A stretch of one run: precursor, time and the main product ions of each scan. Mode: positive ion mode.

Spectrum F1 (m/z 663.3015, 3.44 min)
strong (>30%): 663.2992 457.2279 435.1888 342.2002 229.1183
medium (5-30%): 661.3430 460.2556 322.1051 276.1326 203.1003

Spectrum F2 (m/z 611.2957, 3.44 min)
strong (>30%): 244.1284 215.1402
medium (5-30%): 399.2159 314.1745 245.1241 229.1546 186.0899 173.1290 147.0785 129.1048

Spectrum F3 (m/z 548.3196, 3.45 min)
strong (>30%): 316.1481 298.1394 227.1740 215.1402 203.1044 201.1238 199.1803
medium (5-30%): 284.1225 231.0969 229.1552

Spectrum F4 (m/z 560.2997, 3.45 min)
strong (>30%): 243.1339 227.1014 217.1208 215.1398 201.1240 199.1112 197.1286 173.1299 159.0936 129.1051

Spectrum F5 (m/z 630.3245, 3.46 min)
strong (>30%): 245.1137 229.1543
medium (5-30%): 628.3755 243.1327 229.1188 228.1353 215.1402 201.1241 187.1076 159.0916

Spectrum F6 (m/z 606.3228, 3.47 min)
strong (>30%): 344.1801 244.1276 215.1385 187.1453
medium (5-30%): 391.1965 345.1846 341.2167 245.1298 229.1226 211.1430

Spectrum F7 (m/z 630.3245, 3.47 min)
strong (>30%): 630.3284 245.1140 229.1537
medium (5-30%): 628.3704 627.3682 229.1133 228.1351 217.1181 187.1089 159.0947

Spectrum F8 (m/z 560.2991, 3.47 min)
strong (>30%): 243.1324 229.1548 217.1196 201.1254 197.1293 187.1084 173.1293 129.1061 102.0592
medium (5-30%): 187.1452

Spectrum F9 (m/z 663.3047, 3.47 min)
strong (>30%): 663.3018 661.3470 660.3563 447.2299 242.1520 229.1197
medium (5-30%): 435.2010 342.1987 215.1374 201.1253

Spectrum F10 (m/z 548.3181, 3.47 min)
strong (>30%): 330.2004 244.1663 227.1749 215.1397 199.1819 199.1066 173.0945 159.0916 129.1039 86.1026

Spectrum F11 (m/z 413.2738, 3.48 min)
strong (>30%): 229.1547 183.1503 157.1357 129.1057 120.0844 110.0738 86.1015 84.0858
medium (5-30%): 199.1067 159.0948

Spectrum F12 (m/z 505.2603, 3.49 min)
strong (>30%): 263.1389 215.1391 213.0892 201.1229 136.0779 129.1052 86.1019
medium (5-30%): 216.1149 173.1281 120.0847

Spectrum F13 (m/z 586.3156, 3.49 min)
strong (>30%): 385.2050 314.1698 229.1561 229.1180 201.1248 199.1463 187.1087 171.1503 129.1050 86.1022

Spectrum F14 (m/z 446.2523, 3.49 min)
strong (>30%): 244.1282 229.1544 214.1202 195.0887 173.1307 156.0787 129.1055 120.0849 110.0754 86.1018

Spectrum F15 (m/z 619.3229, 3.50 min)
strong (>30%): 558.0203 540.0066 243.1363 229.1232 217.0841 215.1387 201.1230 129.1061 120.0855 86.1021

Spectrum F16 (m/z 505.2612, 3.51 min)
strong (>30%): 263.1386 229.1558 129.1050 120.0845
medium (5-30%): 215.1373 213.0875 201.1235 165.1050 159.0936 133.0635

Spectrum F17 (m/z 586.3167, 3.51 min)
strong (>30%): 356.1924 314.1698 244.1252 243.1110 230.1536 230.0778 229.1566 199.1433 171.1518 129.1053

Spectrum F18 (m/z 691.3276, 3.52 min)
strong (>30%): 326.2062 229.1555 136.0787
medium (5-30%): 404.1429 366.1282 327.2084 201.1253 156.0794 129.1053 110.0758

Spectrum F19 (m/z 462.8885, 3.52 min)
strong (>30%): 263.1390 215.1390 201.1233 173.1304 156.0787 129.1050 120.0840 110.0754
medium (5-30%): 296.1323 249.1248

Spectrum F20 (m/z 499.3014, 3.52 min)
strong (>30%): 272.1607 197.1284 169.1357
medium (5-30%): 273.1625 229.1545 215.1402 187.1102 129.1052 120.0851 86.1019

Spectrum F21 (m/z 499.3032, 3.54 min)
strong (>30%): 272.1599 197.1286 169.1353
medium (5-30%): 273.1631 229.1534 215.1373 187.1081 173.1299 129.1061 86.1017

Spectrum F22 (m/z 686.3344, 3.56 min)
strong (>30%): 686.3377 229.1560 211.1427
medium (5-30%): 684.4225 684.3874 459.2085 279.1326 232.1282 183.1500 129.1069

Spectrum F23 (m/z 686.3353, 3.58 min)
strong (>30%): 686.3427 684.3940 232.1285 229.1548 215.1386 211.1473 183.1502
medium (5-30%): 683.4181 683.3655 281.1121

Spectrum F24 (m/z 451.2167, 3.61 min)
strong (>30%): 143.1206 120.0849
medium (5-30%): 281.1107 136.0775 129.1054 121.0866 110.0760 102.0583 86.1022 84.0871

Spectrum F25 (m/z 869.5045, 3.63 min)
strong (>30%): 869.5060 599.3558 598.3542 580.3440 570.3588 485.2686 467.2609 272.1601
medium (5-30%): 581.3452 481.2725

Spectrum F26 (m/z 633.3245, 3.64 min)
strong (>30%): 633.3264 518.2593 405.1758 229.1553
medium (5-30%): 631.3818 405.2087 245.1145 244.1288 243.1332 227.1007

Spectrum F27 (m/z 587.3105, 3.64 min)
strong (>30%): 286.1744 243.1377 229.1545 213.1592 201.1244 183.1522 129.1052
medium (5-30%): 263.1370 229.1203 211.1455

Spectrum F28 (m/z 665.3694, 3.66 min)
strong (>30%): 486.2553 247.1103 229.1179 219.1329 215.1386 201.1235
medium (5-30%): 665.3734 603.3159 330.1629 230.1203

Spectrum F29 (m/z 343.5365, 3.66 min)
strong (>30%): 255.1460 173.1290 120.0840 110.0743
medium (5-30%): 272.1716 201.1221 175.1202 156.0787 86.1015 84.0863

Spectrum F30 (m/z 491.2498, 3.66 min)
strong (>30%): 263.1397 159.0940 136.0790 129.1041 120.0846 110.0753 86.1020
medium (5-30%): 201.1264 183.1144 143.1205

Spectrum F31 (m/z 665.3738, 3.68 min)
strong (>30%): 665.3706 229.1186 219.1349 201.1240
medium (5-30%): 603.3154 556.3089 486.2540 458.2578 330.1639 247.1130

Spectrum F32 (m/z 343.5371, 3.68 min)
strong (>30%): 173.1306 120.0846
medium (5-30%): 255.1444 212.1383 175.1185 156.0778 129.1067 112.0901 110.0753 103.0581

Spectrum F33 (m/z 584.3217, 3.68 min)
strong (>30%): 479.7541 479.2555 286.1734 247.1093 229.1545 211.1435 185.1659 183.1512
medium (5-30%): 201.1236 187.1075

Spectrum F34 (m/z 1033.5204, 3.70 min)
strong (>30%): 1033.5233 600.3423 599.3380 506.2271 435.1911
medium (5-30%): 581.3314 528.2968 507.2267 486.2579 436.1942

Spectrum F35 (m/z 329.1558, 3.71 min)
strong (>30%): 120.0852 110.0759
medium (5-30%): 243.1111 235.1189 225.0969 166.0636 156.0791 129.1070 121.0870 103.0586

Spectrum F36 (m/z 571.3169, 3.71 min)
strong (>30%): 455.2838 356.2223 342.2057 229.1564 229.1198 215.1399 201.1248 199.1443 171.1517 129.1049

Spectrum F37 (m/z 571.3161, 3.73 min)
strong (>30%): 358.1949 342.2008 231.1033 229.1552 229.1184 227.1007 213.1605 171.1513 129.1059 86.1011

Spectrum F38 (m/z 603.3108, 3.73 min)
strong (>30%): 258.1598 229.1549 229.1196 201.1231 159.0938 120.0835 86.1012
medium (5-30%): 401.1830 384.1545 129.1039

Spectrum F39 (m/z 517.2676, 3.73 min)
strong (>30%): 514.8046 263.1416 229.1535 215.1398 201.1234 136.0791 129.1049 120.0845 110.0752 86.1020

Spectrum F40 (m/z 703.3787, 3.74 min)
strong (>30%): 703.3853 701.4178 701.3795 584.3279 476.2162 471.2413 276.1349 230.1133 229.1526 187.1077

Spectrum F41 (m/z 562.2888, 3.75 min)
strong (>30%): 265.0826 229.1168 201.1243 185.1302 159.0936 157.1353 136.0779 129.1041 120.0842 86.1007

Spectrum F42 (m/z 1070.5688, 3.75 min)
strong (>30%): 1070.5781
medium (5-30%): 1068.5575 1067.5881 1067.5455 952.5108 951.5171 838.4406 509.2709 413.2417 229.1577

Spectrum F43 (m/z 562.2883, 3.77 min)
strong (>30%): 265.0876 229.1178 201.1236 185.1290 159.0928 157.1354 136.0778 129.1055 120.0839 86.1019

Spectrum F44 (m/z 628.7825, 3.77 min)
strong (>30%): 522.2718 216.0986
medium (5-30%): 243.1366 229.1529 217.0992 215.1396 199.0734 187.1108 129.1061 105.0690

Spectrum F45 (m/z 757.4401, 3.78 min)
strong (>30%): 512.3071 498.2850 444.2091 415.2022 399.2243 342.2025 286.1399 230.1155 229.1557 159.0948

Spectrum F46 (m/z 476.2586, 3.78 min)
strong (>30%): 263.1399 261.1576 233.1657 229.1548 215.1388 187.1450 129.1043 120.0838 116.0733 86.1024

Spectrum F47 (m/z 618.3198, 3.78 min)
strong (>30%): 302.1488 244.1288
medium (5-30%): 618.3183 357.2110 329.2192 303.1533 261.1577 245.1314 201.1238 186.0909

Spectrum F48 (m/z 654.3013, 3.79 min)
strong (>30%): 654.2938 270.1804 229.1567 215.1366 201.1227 187.1460 171.1140 143.1201 129.1051 120.0831

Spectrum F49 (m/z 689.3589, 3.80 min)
strong (>30%): 513.2935 431.1950 428.2456 400.2523 330.1646 263.1394 262.1183 247.1115 229.1553 215.1386

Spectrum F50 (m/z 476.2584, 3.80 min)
strong (>30%): 264.1415 263.1381 261.1608 233.1661 229.1575 229.1193 215.1398 187.1464 129.1058 120.0844

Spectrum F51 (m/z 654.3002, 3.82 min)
strong (>30%): 513.2958 371.2247 270.1772 229.1550 215.1412 187.1089 173.1292 171.1137 143.1196 120.0836

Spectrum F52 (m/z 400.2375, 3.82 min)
strong (>30%): 143.1205 129.1053 120.0841 110.0754
medium (5-30%): 235.1117 207.1137 171.1156 159.0909 147.1133 86.0997

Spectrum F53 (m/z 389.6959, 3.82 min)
strong (>30%): 235.1136 129.1051 120.0847 110.0751
medium (5-30%): 215.1389 207.1247 147.1151 103.0585 102.0592 84.0859

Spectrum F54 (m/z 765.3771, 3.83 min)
strong (>30%): 513.2960 187.1081
medium (5-30%): 765.3864 763.3981 534.2545 514.3033 447.2584 348.1908 229.1520 203.1043

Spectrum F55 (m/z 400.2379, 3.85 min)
strong (>30%): 185.0942 143.1201 120.0849 110.0765
medium (5-30%): 207.1155 175.1190 171.1159 157.1006 121.0876 86.1025

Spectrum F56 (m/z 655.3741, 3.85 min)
strong (>30%): 471.2558 260.1599 212.1053 201.1250 147.0792 143.1194
medium (5-30%): 584.3387 472.2687 130.0512 86.0991

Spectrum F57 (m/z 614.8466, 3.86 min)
strong (>30%): 384.2231 285.1550 229.1544
medium (5-30%): 385.2283 286.1561 257.1589 230.1588 229.1163 215.1367 201.1214

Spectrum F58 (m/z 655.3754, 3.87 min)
strong (>30%): 584.3354 471.2517 325.1843 263.1397 260.1609 229.1546 212.1007 201.1250 171.1154 147.0790

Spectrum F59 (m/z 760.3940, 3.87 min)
strong (>30%): 760.4000 499.2856 471.2884 400.2166 386.1991 329.1792 262.1188 242.1534 159.0942 129.1058

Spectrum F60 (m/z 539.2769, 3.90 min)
strong (>30%): 529.2805 283.1771 263.1391 247.1118 229.1521 215.1409 129.1045
medium (5-30%): 219.1480 211.1443 201.1234

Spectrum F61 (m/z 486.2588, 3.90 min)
strong (>30%): 243.1329 227.1763 199.1823 197.1292 129.1045 120.0842
medium (5-30%): 242.1524 215.1393 136.0783 110.0742

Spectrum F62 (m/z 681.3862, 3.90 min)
strong (>30%): 679.3444 485.2769 316.1886 260.1595 244.1293 229.1517 226.1175 147.0812
medium (5-30%): 535.3208 215.1378

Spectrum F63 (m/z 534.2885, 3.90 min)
strong (>30%): 330.2021 258.1580 237.1250 201.1223 199.1122 171.1147 129.1066 120.0852 110.0762
medium (5-30%): 159.0940

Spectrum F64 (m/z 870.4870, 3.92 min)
strong (>30%): 586.3256 585.3261 486.2553 468.2434 286.1765
medium (5-30%): 870.4917 567.3190 458.2649 415.2231 211.1465

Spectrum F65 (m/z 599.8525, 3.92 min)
strong (>30%): 599.8558 489.2684 229.1549 211.1436 171.1136 120.0847
medium (5-30%): 357.1821 243.1333 201.1225 183.1489

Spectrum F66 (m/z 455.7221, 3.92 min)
strong (>30%): 229.1540 227.1773
medium (5-30%): 237.1258 235.1203 199.1817 156.0776 136.0783 129.1034 120.0834 110.0751

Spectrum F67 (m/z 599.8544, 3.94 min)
strong (>30%): 599.8552 120.0841
medium (5-30%): 489.2722 441.2673 272.1715 229.1528 185.1651 171.1152 143.1216 129.1039

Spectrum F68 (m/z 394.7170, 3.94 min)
strong (>30%): 370.2061 242.1485 231.1140 169.1345 136.0772 129.1078 120.0839 110.0761 86.1016
medium (5-30%): 197.1285

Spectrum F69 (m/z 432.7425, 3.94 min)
strong (>30%): 263.1370 244.1301 226.1206 173.1297 129.1067 120.0865 110.0756 86.1015
medium (5-30%): 201.1238 159.0902

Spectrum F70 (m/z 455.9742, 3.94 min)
strong (>30%): 237.1236 229.1541 199.1826 136.0781 120.0851 110.0752
medium (5-30%): 227.1756 185.1651 129.1064 86.1034

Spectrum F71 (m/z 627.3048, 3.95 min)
strong (>30%): 508.2515 480.2577 409.1848 381.1938 262.1172 237.1247 229.1561 216.0967 120.0858
medium (5-30%): 627.3108

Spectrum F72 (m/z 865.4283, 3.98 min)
strong (>30%): 865.4359 746.3788 562.2527 528.2664 385.2435 344.1475 334.1401 300.1568 229.1176
medium (5-30%): 413.2403

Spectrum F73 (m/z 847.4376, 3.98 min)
strong (>30%): 847.4417 808.0087 728.3776 616.2984 615.2977 500.2695 461.2612 387.1845 359.1905 274.1039

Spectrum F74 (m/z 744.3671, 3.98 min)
strong (>30%): 530.2851 529.2772 515.2412 402.1614 283.1761 247.1129 229.1568
medium (5-30%): 331.1238 244.1277 217.1190

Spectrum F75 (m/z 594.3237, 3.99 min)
strong (>30%): 359.1732 263.1415 245.1293 229.1521 218.1393 217.1380 214.1167 186.1221 169.1347
medium (5-30%): 215.1378

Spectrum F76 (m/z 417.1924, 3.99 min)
strong (>30%): 159.0936 156.0799 143.1220 136.0793 129.1057 120.0854 110.0758
medium (5-30%): 237.1244 235.1192 84.0869

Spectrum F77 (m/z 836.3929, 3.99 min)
strong (>30%): 836.3903 520.2453
medium (5-30%): 834.4502 834.4197 833.4524 791.3968 722.2922 635.2700 389.2085 272.1573

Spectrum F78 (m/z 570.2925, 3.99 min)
strong (>30%): 342.2029 327.2037 302.1507 229.1564 228.1363 213.1600 201.1217 185.1689 147.0793 129.1057

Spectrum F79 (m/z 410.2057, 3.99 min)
strong (>30%): 304.1616 263.1393 219.1479 217.1378 175.1200 159.0922 136.0793 129.1064 120.0856 86.1030

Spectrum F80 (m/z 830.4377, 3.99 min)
strong (>30%): 830.4448 590.3050 589.2966
medium (5-30%): 511.2895 270.1428 263.1373 242.1502 229.1528 187.1073 185.1637

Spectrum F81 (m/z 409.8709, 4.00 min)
strong (>30%): 217.1377 175.1205 159.0944 130.0681 129.1042 120.0845 86.1028
medium (5-30%): 263.1379 256.1437 110.0751

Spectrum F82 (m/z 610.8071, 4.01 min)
strong (>30%): 316.1310 229.1544 215.1406 159.0922
medium (5-30%): 243.1337 187.0754 141.0688 136.0788 129.1043 86.1005

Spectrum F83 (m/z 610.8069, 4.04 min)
strong (>30%): 201.1222 159.0935
medium (5-30%): 373.1494 316.1284 229.1564 215.1377 187.0742 156.0766 129.1055 120.0842

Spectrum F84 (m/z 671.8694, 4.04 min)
strong (>30%): 566.2946 565.7995 357.2147 229.1533 227.1023 215.1394 213.1608 201.1264 185.1661 129.1054

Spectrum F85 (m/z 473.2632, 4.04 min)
strong (>30%): 272.1724 244.1624 229.1528 199.1809 159.0930 143.1215 129.1058 120.0853 110.0734 86.1024

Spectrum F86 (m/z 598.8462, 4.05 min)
strong (>30%): 327.2375 242.1496 185.1290 157.1351
medium (5-30%): 355.2334 328.2387 229.1519 143.1232 120.0850 86.1019

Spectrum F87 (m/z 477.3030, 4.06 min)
strong (>30%): 284.1250 227.1754 199.1810 162.0925 126.0249 120.0835
medium (5-30%): 462.2675 397.2087 337.2534 86.1009

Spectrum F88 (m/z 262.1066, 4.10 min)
strong (>30%): 216.1010 198.0926 174.0933 173.0841 172.0772 156.0824 128.0660 117.0736 103.0572 91.0599

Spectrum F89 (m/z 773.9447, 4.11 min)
strong (>30%): 481.2802 480.2777
medium (5-30%): 517.3026 516.2977 499.2905 498.2894 482.2794 463.2714 462.2664
weak (<5%): 337.2536

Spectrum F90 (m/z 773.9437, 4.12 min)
strong (>30%): 480.2762
medium (5-30%): 516.2980 499.2883 498.2861 482.2786 481.2791 463.2689 462.2660
weak (<5%): 517.3021 355.2611

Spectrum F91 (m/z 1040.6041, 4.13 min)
strong (>30%): 1032.6002 1031.5916 516.2977 481.2790 480.2769
medium (5-30%): 1033.5951 538.2831 517.3015 498.2880 482.2790

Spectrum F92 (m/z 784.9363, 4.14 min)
strong (>30%): 538.2792 481.2793 480.2747
medium (5-30%): 539.2794 517.3060 516.2999 499.2874 498.2865 482.2787 462.2646

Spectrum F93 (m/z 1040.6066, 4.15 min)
strong (>30%): 1032.5964 1031.5927 516.2957 481.2780 480.2762
medium (5-30%): 1033.5912 538.2816 517.3018 498.2878 482.2816

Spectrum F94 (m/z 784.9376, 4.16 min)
strong (>30%): 481.2784 480.2763
medium (5-30%): 539.2844 538.2780 517.2999 516.2972 499.2932 498.2862 482.2784 462.2643

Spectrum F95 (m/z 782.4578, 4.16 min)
strong (>30%): 480.2757
medium (5-30%): 538.2803 517.2960 516.2926 499.2910 498.2859 482.2748 481.2794 463.2635 462.2625

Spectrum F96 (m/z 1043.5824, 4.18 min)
strong (>30%): 1032.5925 1031.5918 516.3006 498.2869 480.2754
medium (5-30%): 1034.6047 1033.5856 538.2778 517.2954 481.2781

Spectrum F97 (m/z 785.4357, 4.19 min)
strong (>30%): 480.2763
medium (5-30%): 539.2772 538.2787 516.2981 499.2947 498.2849 482.2772 481.2785 463.2691 462.2665

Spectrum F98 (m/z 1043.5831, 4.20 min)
strong (>30%): 1032.6029 1031.5885 516.2990 481.2806 480.2765
medium (5-30%): 1033.5935 538.2806 517.3017 498.2866 482.2785

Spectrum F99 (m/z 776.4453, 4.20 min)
strong (>30%): 481.2794 480.2759
medium (5-30%): 516.2978 499.2905 498.2863 482.2773 463.2681 462.2655
weak (<5%): 517.3007 126.0246

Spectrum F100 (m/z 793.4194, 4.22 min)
strong (>30%): 480.2758
medium (5-30%): 539.2863 538.2766 516.2892 499.2868 498.2932 482.2836 481.2796 462.2626 229.1537

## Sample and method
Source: Mus musculus
Acquired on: maXis 4G
Run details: material: duodenum; extract: methanol-water (7:3); treatment: taurocholic acid gavage
Title: Bile acids gavage experiment
